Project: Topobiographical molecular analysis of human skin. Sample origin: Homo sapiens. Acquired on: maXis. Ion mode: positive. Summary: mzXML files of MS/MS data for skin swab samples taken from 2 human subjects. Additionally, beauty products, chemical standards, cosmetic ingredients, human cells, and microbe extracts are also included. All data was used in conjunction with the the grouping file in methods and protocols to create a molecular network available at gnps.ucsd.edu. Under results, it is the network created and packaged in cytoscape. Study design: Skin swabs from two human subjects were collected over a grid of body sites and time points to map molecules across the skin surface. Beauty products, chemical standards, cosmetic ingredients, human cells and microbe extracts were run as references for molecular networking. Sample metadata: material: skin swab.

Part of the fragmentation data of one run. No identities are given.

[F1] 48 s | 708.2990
m/z            rel. int. (%)
=============================
167.0663       6
209.0874       7
239.0910       7
265.0995       6
294.9890       6
314.0545       6
317.0919       6
335.0585       5
348.9076       6
364.9109       6
365.1354       100
366.1382       13
367.1427       12
368.1386       10
369.1196       5
379.1021       6
389.0257       6
393.0318       7
397.1218       5
401.0100       6
437.0724       5
488.2410       7
500.0052       5
541.0475       6
548.9191       7
555.9565       6
556.9413       6
616.9270       6
676.1594       6

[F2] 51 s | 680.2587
m/z            rel. int. (%)
=============================
151.9913       4
191.0631       5
199.0287       4
229.0779       5
243.0945       5
263.1124       6
303.0818       4
335.0657       4
337.1041       63
337.1761       4
338.1042       14
339.1037       6
355.0994       4
358.3136       4
360.0393       4
365.1345       100
366.1373       32
367.1416       9
371.2079       4
375.0791       4
392.0705       4
454.0383       5

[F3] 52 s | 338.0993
m/z            rel. int. (%)
=============================
110.0683       49
120.0703       43
126.0623       41
137.0605       45
144.0748       41
146.0599       49
149.0618       63
153.0914       47
157.0824       49
163.0714       45
170.0553       39
181.9597       55
188.0673       47
195.0935       39
205.0910       31
206.0910       94
207.0925       67
209.1160       45
211.0987       100
233.0671       49
248.9698       41
255.1023       39
257.2470       49
261.9688       41
279.1616       47
281.2249       39
287.1234       41
294.1324       51
311.0527       43
323.1173       41

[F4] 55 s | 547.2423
m/z            rel. int. (%)
=============================
105.0357       7
118.0631       15
130.0625       6
144.0797       18
146.0587       40
147.0646       9
159.1008       7
167.0097       7
167.0997       8
170.0596       7
187.9730       7
188.0701       44
189.0724       10
190.0777       6
199.0876       7
205.0193       7
205.0961       100
206.1004       14
213.9623       8
221.0460       7
229.1109       11
233.0787       7
249.0576       7
265.0670       7
312.9701       7
337.1025       21
338.1057       7
364.2274       9
365.1360       21
369.1179       14
371.1236       6
427.1084       7
455.0173       10
459.1233       7
460.0951       7
467.1498       7

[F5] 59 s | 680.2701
m/z            rel. int. (%)
=============================
112.0778       3
188.0687       3
188.7945       3
205.0906       3
243.0917       3
261.1104       3
312.1232       3
330.9697       3
337.1017       80
338.1081       19
339.1066       6
357.0879       3
362.6584       3
365.1337       100
365.2186       3
365.3364       5
366.1346       28
369.1162       4
475.1170       2
479.5859       4
572.6179       4
590.1869       3
613.1207       3
655.1193       3

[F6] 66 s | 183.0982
m/z            rel. int. (%)
=============================
95.9694        7
97.9648        17
109.0674       8
111.0887       8
114.9543       7
123.0435       14
123.0835       7
125.0602       12
131.0826       7
132.9902       10
133.0291       7
135.0016       6
136.0152       7
137.0304       10
138.0914       12
139.0719       7
140.0514       8
141.9607       19
145.0145       8
145.9376       8
146.0601       8
149.0741       7
149.0960       9
153.0792       7
154.0573       7
155.0721       17
157.0801       8
159.9654       7
160.0517       6
160.9736       8
163.0385       6
165.0961       7
167.0705       6
181.0830       14
183.0982       100

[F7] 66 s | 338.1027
m/z            rel. int. (%)
=============================
105.0338       8
120.0792       9
132.0813       8
132.1135       7
139.0532       10
143.1054       9
144.0798       7
146.0600       13
147.0589       8
157.0835       9
159.0898       12
168.9450       8
181.0893       10
183.1338       9
184.1036       7
185.0807       8
188.0687       53
189.0143       10
189.0760       8
205.0957       47
206.1025       15
207.0619       8
209.0817       10
215.0398       8
233.1553       8
235.0911       8
240.2299       8
246.0331       7
258.0515       9
265.0673       9
268.0503       8
275.0217       8
288.9795       9
312.1234       7
317.3115       8
338.1069       100

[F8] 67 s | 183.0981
m/z            rel. int. (%)
=============================
96.0453        3
97.9681        11
99.0427        3
100.9882       3
109.0632       4
111.0802       3
113.9605       3
115.9797       3
122.0588       4
123.0412       3
123.0735       3
125.0584       15
132.0883       3
138.0866       3
139.0781       3
141.0520       6
141.9565       11
143.9985       3
147.0745       4
149.0959       6
154.0424       4
155.0670       3
156.0551       3
159.0710       3
160.9785       4
163.0663       4
164.0376       3
165.0015       3
165.0526       5
165.0905       6
166.0913       5
166.9584       3
167.1074       3
181.0829       7
181.1213       7
183.0977       100

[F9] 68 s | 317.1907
m/z            rel. int. (%)
=============================
100.9721       6
105.0324       34
106.0338       13
107.0852       8
111.0131       6
149.0584       100
149.1007       6
150.0652       10
151.0584       6
157.0818       57
158.0844       10
159.0120       7
173.1191       6
175.1195       6
177.0930       13
183.0989       17
186.9631       6
212.0183       5
213.0733       9
215.0251       9
219.1200       7
247.0286       7
271.2625       6
283.1988       5
298.1353       5
315.1299       5

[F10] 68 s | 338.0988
m/z            rel. int. (%)
=============================
105.0327       9
132.0403       12
135.0985       10
144.0462       9
145.0118       8
146.0584       39
152.0011       7
153.0569       9
162.0954       9
168.8673       8
183.0974       14
188.0705       38
189.0719       8
205.0964       100
206.0984       9
207.0535       7
207.0941       9
208.0766       10
245.0888       7
257.0896       9
259.0903       10
271.1201       11
279.1018       9
298.9838       9
311.0772       8
319.1653       9
335.1928       9

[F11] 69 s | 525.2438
m/z            rel. int. (%)
=============================
105.0296       7
214.0437       6
215.0163       8
224.9859       6
225.1096       14
239.0479       6
242.1316       7
246.1108       6
251.0319       7
259.0935       6
276.9702       6
287.0055       6
293.1060       6
305.0995       8
337.1004       30
338.1090       12
359.1721       7
359.2550       8
363.0976       9
365.1352       100
366.1359       17
367.1393       4
369.1156       8
384.0691       6
403.1466       7
452.9120       8
468.2161       7

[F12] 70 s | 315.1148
m/z            rel. int. (%)
=============================
105.0329       46
129.0193       5
143.1052       7
149.0589       100
149.1055       7
150.0611       15
151.0642       10
157.0823       62
158.0860       6
180.0606       7
180.0846       7
183.0957       24
193.0026       8
195.0741       9
219.8829       7
229.0448       7
243.1412       7
249.0357       6
264.9796       7
271.0661       6
271.1054       7
273.0599       5
276.1403       7
280.0126       7
285.0218       7
297.1064       5
313.1703       11

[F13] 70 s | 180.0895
m/z            rel. int. (%)
=============================
97.9702        35
105.0561       25
107.0812       32
118.0464       25
124.0149       28
125.0931       25
127.0057       23
133.0222       28
137.0605       28
139.0320       28
141.9565       47
142.0607       33
143.1063       100
144.0009       28
144.1124       27
145.0262       27
147.0492       27
149.0594       27
152.0379       27
152.1139       30
153.0471       30
154.9493       25
155.9731       32
158.0783       32
159.9724       28
161.0467       37
161.0921       24
164.0707       24
166.0707       30
169.0173       24
169.0509       27
171.0850       92
172.0784       28
178.0839       63
180.0880       84

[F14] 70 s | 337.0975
m/z            rel. int. (%)
=============================
105.0378       20
115.0736       18
117.0699       29
122.0808       20
123.0448       27
130.0670       21
132.0449       19
132.0791       24
142.9983       19
143.0746       20
144.0805       29
146.0590       15
147.0709       18
149.0643       21
150.0612       24
165.0322       24
166.0861       20
166.2066       21
179.0708       19
180.0873       21
183.0995       37
187.9744       12
188.0689       100
191.1153       22
197.0898       23
199.0680       18
205.0990       66
206.0911       31
220.1041       19
228.0860       20
245.0671       18
271.1087       24
289.0875       37
291.9408       21
297.0242       19
335.1918       19

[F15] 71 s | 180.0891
m/z            rel. int. (%)
=============================
107.0894       24
109.0398       62
116.9624       33
119.0508       30
121.0637       28
122.0984       28
125.0987       24
127.0039       28
128.9584       24
133.0686       24
136.0778       23
139.0837       27
141.9565       48
142.9626       26
143.1045       100
144.1036       27
150.9417       26
156.9729       35
157.9758       24
160.0919       26
171.0831       90
172.0758       28
176.0311       30
178.0946       29
180.0909       62

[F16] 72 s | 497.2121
m/z            rel. int. (%)
=============================
146.0889       5
160.0793       5
163.0740       6
177.0481       4
188.0721       6
205.0931       4
237.1123       4
240.0326       5
257.1292       4
266.1494       6
281.1517       4
303.0992       4
309.0749       4
326.0474       4
337.1029       100
338.1042       10
339.1151       7
343.0500       4
365.1375       20
366.1363       7
399.1768       5
405.4935       4
441.1302       4

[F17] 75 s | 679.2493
m/z            rel. int. (%)
=============================
105.0307       4
124.0525       4
166.0809       4
167.0688       4
199.0679       4
205.0990       4
215.0746       3
223.8481       4
251.1075       3
265.0638       4
269.0143       3
285.0687       4
303.0886       4
335.1456       4
337.1039       46
338.1101       14
365.1342       100
366.1349       14
367.1418       3
370.9972       4
401.0257       4
425.2163       4
484.4919       4
493.5751       3
508.7697       4
519.0864       4
546.4807       4
553.0348       3
560.5125       3
586.1364       4

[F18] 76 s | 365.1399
m/z            rel. int. (%)
=============================
118.0638       1
123.0447       1
130.0593       1
132.0882       2
142.0638       1
144.0781       1
146.0585       5
147.0598       2
159.0892       1
161.0642       1
168.0734       2
169.0353       1
170.0591       2
180.0846       1
183.0995       6
184.0963       1
188.0703       15
189.0700       2
193.0771       1
196.9892       1
199.0959       1
201.1575       2
205.0957       7
206.0757       2
206.1014       2
207.0578       3
233.0791       1
250.0846       1
251.1012       1
283.0682       1
284.0826       2
295.1151       1
304.0862       1
309.1131       1
322.1113       1
365.1349       100

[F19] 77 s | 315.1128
m/z            rel. int. (%)
=============================
105.0324       26
106.0353       6
125.0976       6
129.0780       5
149.0591       100
150.0642       18
151.0688       4
157.0809       22
158.0882       6
159.0345       6
173.0498       8
183.0960       21
185.1028       6
203.1078       6
211.0639       7
213.1197       6
218.0500       6
248.1109       7
261.1431       7
267.0158       6
297.0959       9
300.1468       6
312.3232       6
313.1600       7

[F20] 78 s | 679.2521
m/z            rel. int. (%)
=============================
111.9809       5
115.0843       5
150.0611       6
203.0314       6
249.0764       5
255.0579       6
337.1039       75
337.1687       7
337.3390       5
338.1024       16
347.0160       6
365.1351       100
366.1381       39
367.1360       5
385.0009       5
432.8966       5
497.1449       6
516.9868       6
518.1356       6
520.5097       6
537.0682       6
537.9993       6
577.0554       5

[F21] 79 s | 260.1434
m/z            rel. int. (%)
=============================
97.1004        7
99.0377        7
120.0507       6
129.0216       6
132.1029       9
142.9840       6
143.1060       26
150.8830       6
156.0749       7
159.0170       7
159.0947       8
159.9460       7
170.1227       7
171.0850       29
173.0510       6
177.0612       7
180.0895       100
181.0856       6
182.0853       7
183.1067       8
199.0612       10
203.0744       6
213.0704       7
214.0195       7
217.0749       7
219.0288       7
220.0585       6
221.0490       7
224.0088       7
226.1542       7
241.0751       7
242.9924       7
243.0311       23
245.0708       11
250.0847       12
258.2450       7

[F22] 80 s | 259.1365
m/z            rel. int. (%)
=============================
115.9540       8
116.9624       10
118.0486       10
121.0505       8
125.0946       14
142.0086       8
143.1051       41
168.9966       10
171.0839       36
179.0324       9
179.0805       9
180.0903       100
181.0973       10
191.0603       8
192.1033       8
199.0634       10
201.9875       7
203.0712       8
204.0214       8
205.0820       10
209.0356       8
211.0323       7
213.0589       8
215.0222       8
218.0384       8
243.0275       16
243.1478       8
245.0796       8
245.1045       8
246.1670       9
257.2490       31

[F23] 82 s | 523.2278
m/z            rel. int. (%)
=============================
105.0317       4
150.9783       4
156.0303       4
181.0491       4
182.0779       5
183.0960       4
185.0462       4
196.9642       4
217.0913       4
240.0511       5
245.0672       4
283.0082       4
285.2871       4
300.1608       4
307.0266       4
327.1001       4
337.1040       7
338.1046       3
347.0644       4
365.0439       4
365.1351       100
366.1356       19
366.2375       4
367.1380       11
396.6664       6
445.1396       4
509.2007       4
520.2787       4
523.2351       5

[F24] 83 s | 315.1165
m/z            rel. int. (%)
=============================
105.0327       39
106.0325       6
110.0705       7
131.0689       8
139.0391       6
141.0909       6
143.1072       6
149.0596       100
150.0633       11
151.0663       8
156.1371       8
157.0853       17
158.1533       6
164.1038       6
173.0421       7
177.0910       7
180.0874       6
186.0726       6
190.0669       7
194.0537       6
195.0492       7
217.0737       6
219.0672       6
237.0847       7
237.1337       9
244.0878       6
248.0892       8
252.0127       6
264.1067       6
272.9122       6
297.0928       6
297.1275       4

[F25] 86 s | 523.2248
m/z            rel. int. (%)
=============================
105.0317       5
136.0708       4
151.0296       4
169.9646       5
182.0751       5
221.0490       5
233.0216       6
239.0325       4
249.8144       5
258.9559       5
265.0347       5
337.1025       12
338.1036       4
347.1494       4
355.1930       4
363.1165       4
365.1347       100
365.1834       7
366.1356       18
367.1372       8
381.1486       4
385.1101       5
408.8994       5
432.0615       4
445.9325       4
450.0353       5
468.8703       4
503.2333       5
507.2418       5

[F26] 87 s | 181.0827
m/z            rel. int. (%)
=============================
95.0813        7
97.9677        14
99.0406        6
109.0403       8
111.0759       8
113.9594       7
118.0463       7
123.0441       22
123.0853       10
124.0458       8
125.0553       8
125.0953       17
133.1001       8
137.0596       9
139.9665       9
140.9986       7
141.0490       8
141.0860       11
141.9567       6
143.0695       8
144.1082       12
147.0443       7
159.9680       9
159.9962       8
160.9646       7
161.0718       8
162.0801       9
163.9344       10
165.0865       46
171.0840       9
173.0524       7
174.1028       8
179.0642       8
181.0853       100

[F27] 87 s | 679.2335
m/z            rel. int. (%)
=============================
105.0336       8
164.0746       8
169.0585       8
173.0106       7
279.0651       6
283.0113       7
316.1117       7
322.9850       7
337.1040       75
338.1073       15
339.1059       11
346.9604       6
354.2006       6
365.1345       100
365.1954       6
366.1347       43
367.1397       15
373.1293       6
383.9807       5
391.8184       6
415.0692       7
425.0891       6
463.0977       7
469.3179       7
472.5537       6
483.0574       7
502.1454       6
503.0769       8
511.5493       6
541.5882       6
544.0803       6
556.0028       6
591.1479       12
614.4598       6

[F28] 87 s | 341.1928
m/z            rel. int. (%)
=============================
96.9965        3
105.0327       25
105.9423       4
106.0338       3
120.0790       3
163.0734       59
164.0787       3
168.9991       3
176.0441       4
179.0665       3
180.0701       2
180.0925       3
181.0827       39
182.0856       7
183.0990       100
184.1026       8
189.0949       3
195.0629       3
201.1067       3
207.1769       3
215.0571       3
225.1140       3
229.1199       3
231.0499       3
237.0110       3
256.0208       3
259.1478       3
260.1024       4
267.0711       3
268.8578       3
291.0173       3
318.0056       3
319.1127       3
339.1111       8
339.2197       3
339.3296       3

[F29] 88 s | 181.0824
m/z            rel. int. (%)
=============================
91.0311        14
95.0484        11
97.9674        38
103.0545       10
113.9609       22
116.0503       12
118.0421       10
119.0465       10
121.0658       10
123.0439       13
125.0576       12
126.0958       10
128.9845       14
133.1024       10
137.0583       9
141.9591       37
144.1059       11
151.0711       15
155.0731       11
155.1028       12
156.0749       12
157.0152       11
159.9674       10
163.0333       12
163.0790       12
165.0066       12
165.0858       31
166.0451       10
171.0828       16
171.1069       13
172.0590       15
179.0670       10
181.0831       100

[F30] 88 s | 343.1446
m/z            rel. int. (%)
=============================
105.0326       58
106.0359       10
143.9866       4
150.9832       3
156.0799       3
157.0800       3
163.0747       100
164.0775       8
165.0777       3
168.9914       3
181.0845       26
182.0858       5
183.0978       66
184.0975       8
185.1025       7
201.1181       3
203.0869       3
207.0226       3
221.0667       3
221.1466       4
234.0820       4
238.1297       4
248.0515       3
249.0401       5
253.0931       3
280.0526       3
283.0282       3
301.0466       3
332.1244       4
341.1508       4
341.2112       3

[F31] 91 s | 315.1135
m/z            rel. int. (%)
=============================
105.0323       37
106.0375       5
137.0257       5
138.0889       6
138.9758       6
146.0552       6
149.0591       100
150.0646       29
151.0663       7
161.9613       5
169.0461       6
173.0094       6
177.0984       5
183.1175       9
191.1071       6
203.0570       6
211.0844       6
220.0570       6
223.0636       7
248.9856       9
251.0226       6
261.1007       8
263.0995       5
265.9418       6
270.0972       8
274.1057       7
277.1854       5
283.1152       6
285.1259       8
296.0895       7
299.1026       8

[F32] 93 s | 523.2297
m/z            rel. int. (%)
=============================
105.0317       6
143.1077       6
163.0333       6
181.0771       8
204.1407       9
209.0758       6
247.0912       6
303.1061       6
308.1562       6
337.1044       31
338.1128       5
339.1035       7
343.9822       7
360.6960       6
364.1175       6
365.1360       100
366.1348       18
367.1431       4
368.1499       6
407.1324       7
409.1045       6
434.0972       8
464.2368       8
479.0765       6

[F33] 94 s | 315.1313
m/z            rel. int. (%)
=============================
99.0811        4
105.0331       32
106.0393       4
129.0350       4
141.0882       3
149.0585       100
150.0621       12
151.0582       3
155.1101       4
159.0871       3
166.0552       3
177.0876       4
183.0985       7
199.0117       3
202.0099       4
203.0540       4
219.0110       4
228.0287       3
255.0641       3
257.0971       4
261.0620       4
277.0329       3
282.0555       5
313.1001       3
313.1526       7

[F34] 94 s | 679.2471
m/z            rel. int. (%)
=============================
105.0336       4
243.1008       4
247.0785       4
265.0151       4
268.0792       4
283.0447       4
287.0525       4
337.1044       56
337.1722       4
338.1046       14
339.0994       3
365.1339       100
366.1365       22
367.1408       6
367.2080       4
389.0252       4
452.9329       4
497.1103       4
501.0680       3
501.5975       4
514.1155       4
531.0217       4
578.1063       4
579.9146       4
619.7047       5
633.6150       4
637.1882       4

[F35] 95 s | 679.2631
m/z            rel. int. (%)
=============================
163.0688       5
243.1008       6
292.9742       6
337.1016       32
338.1061       20
339.1154       7
345.9612       6
365.1330       100
366.1354       17
367.1429       17
385.8282       5
472.1174       8
486.5771       6
503.1082       6
511.1537       6
516.1642       7
562.0385       5
643.2098       9

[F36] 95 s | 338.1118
m/z            rel. int. (%)
=============================
134.0583       15
136.0707       13
145.1028       18
174.9801       15
179.0708       13
181.0809       100
182.0869       37
183.0972       29
189.0895       14
198.0481       16
200.0874       13
203.0229       13
209.0815       13
211.0929       17
213.1139       16
221.0771       17
269.0469       16
278.0896       13
298.1455       15

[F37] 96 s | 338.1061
m/z            rel. int. (%)
=============================
99.0436        11
112.8409       10
123.0889       8
132.0814       8
137.0954       8
160.9886       12
163.1323       8
177.0493       8
181.0820       76
182.0866       17
183.0982       17
205.1218       10
208.9465       8
216.0905       9
222.0225       10
241.0069       8
248.1016       10
249.0263       11
253.0141       8
257.2439       9
262.0621       8
295.0743       9
336.1494       8
338.1040       100

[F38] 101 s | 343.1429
m/z            rel. int. (%)
=============================
104.1087       5
105.0329       71
106.0345       9
135.0847       4
163.0745       100
164.0766       18
181.0526       6
181.0823       14
183.0980       18
184.1035       9
247.1288       4
248.2427       4
255.0263       4
257.1006       6
276.9505       4
282.0792       5
282.1761       6
283.1421       4
305.0893       5
306.1981       4
326.0115       5
341.1085       4
341.1456       4
341.1797       3

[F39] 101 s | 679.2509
m/z            rel. int. (%)
=============================
165.0246       7
166.0580       7
183.1014       7
229.9605       6
243.0979       6
261.1040       7
291.9918       8
337.1012       70
338.1030       31
339.1221       5
365.1336       100
365.7203       7
366.1378       23
367.1373       12
383.0881       6
386.0786       7
420.1156       6
484.0066       6
497.1021       8
509.1334       6
511.1317       7
515.1083       8
516.0880       7
527.1215       6
626.6189       7
669.9750       6
671.4683       6

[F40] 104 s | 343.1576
m/z            rel. int. (%)
=============================
105.0330       55
106.0335       5
153.0275       5
156.0765       6
157.0153       4
160.0567       4
163.0309       5
163.0740       100
164.0772       18
165.0796       5
173.0788       4
181.0863       4
183.0977       7
185.1030       4
195.0493       5
259.0585       4
263.0706       5
274.0361       5
277.0961       4
283.0886       4
285.0380       4
289.0133       4
298.0909       4
300.0679       4
301.0546       4
341.1814       8
